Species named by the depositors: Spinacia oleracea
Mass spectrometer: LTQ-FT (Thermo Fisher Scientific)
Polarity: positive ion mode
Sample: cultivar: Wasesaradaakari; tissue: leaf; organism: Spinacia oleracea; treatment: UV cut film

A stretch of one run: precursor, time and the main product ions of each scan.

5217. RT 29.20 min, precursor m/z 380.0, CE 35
(310.1 10); (311.2 37); (312.0 100)

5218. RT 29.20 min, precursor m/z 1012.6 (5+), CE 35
(620.0 2); (628.7 4); (676.5 4); (685.4 12); (733.0 6); (741.8 17); (742.5 10); (895.1 9); (1085.3 9); (1086.0 3); (1123.1 2); (1160.6 2); (1192.9 46); (1193.5 100); (1195.0 3); (1230.8 16); (1268.7 3); (1482.7 3)

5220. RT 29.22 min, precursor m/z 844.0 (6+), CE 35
(685.4 16); (715.1 10); (732.9 9); (742.0 49); (814.4 100); (877.5 13); (895.4 86); (903.6 23); (923.6 11); (952.2 10); (972.6 17); (973.3 10); (987.4 13); (991.8 75); (1072.4 13); (1085.5 96); (1086.4 10); (1193.4 13)

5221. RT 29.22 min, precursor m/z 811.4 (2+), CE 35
(666.1 23); (667.0 4); (679.7 39); (680.4 39); (722.7 19); (727.6 6); (736.6 100); (737.4 13); (787.8 7); (788.5 12); (793.1 6); (994.4 4); (1065.5 7); (1066.4 5); (1164.5 20); (1165.4 11); (1221.4 9); (1222.4 8)

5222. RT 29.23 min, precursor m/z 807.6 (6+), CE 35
(685.3 10); (733.2 11); (734.1 6); (741.7 15); (742.3 12); (759.9 72); (767.4 15); (790.5 6); (840.7 24); (847.1 23); (848.3 6); (899.9 11); (903.6 22); (918.9 30); (919.7 11); (987.5 9); (1012.9 100); (1120.7 20)

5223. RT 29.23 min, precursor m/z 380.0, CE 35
(310.0 9); (311.1 38); (312.0 100)

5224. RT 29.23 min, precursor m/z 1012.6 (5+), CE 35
(676.2 2); (676.9 2); (685.4 8); (732.8 3); (741.8 12); (742.4 4); (895.3 7); (923.3 2); (951.9 2); (1085.4 7); (1086.0 3); (1192.6 4); (1193.3 100); (1194.8 5); (1195.8 2); (1230.8 8); (1231.8 2); (1268.6 4)

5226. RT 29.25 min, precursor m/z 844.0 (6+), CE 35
(602.8 10); (677.2 15); (685.4 28); (732.9 16); (741.9 47); (814.5 100); (877.8 28); (894.9 52); (895.6 63); (903.5 29); (923.4 15); (951.6 11); (972.8 36); (991.9 71); (1072.5 19); (1085.4 75); (1086.0 42); (1193.3 14)

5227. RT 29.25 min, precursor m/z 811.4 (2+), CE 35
(666.0 34); (667.0 11); (680.0 94); (680.8 19); (722.5 14); (723.1 17); (728.2 9); (736.3 64); (736.9 100); (788.1 24); (793.1 13); (994.4 8); (1065.4 17); (1066.4 10); (1164.4 27); (1165.5 21); (1221.5 16); (1222.5 10)

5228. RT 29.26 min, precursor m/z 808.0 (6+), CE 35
(685.4 13); (741.8 30); (759.8 63); (760.6 18); (767.3 12); (820.9 13); (840.6 35); (842.6 7); (847.0 18); (847.8 11); (900.1 15); (903.4 32); (919.1 52); (920.1 10); (1012.7 100); (1013.6 35); (1050.4 7); (1120.5 30)

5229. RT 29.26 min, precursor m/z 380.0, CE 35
(310.1 7); (311.1 28); (312.0 100)

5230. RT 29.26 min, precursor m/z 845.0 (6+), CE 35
(629.0 12); (685.3 15); (733.0 11); (741.9 42); (742.9 13); (814.6 99); (877.9 21); (894.7 13); (895.5 100); (903.6 28); (910.9 12); (951.6 11); (973.0 22); (991.9 73); (1072.3 11); (1085.4 62); (1086.1 76); (1193.5 26)
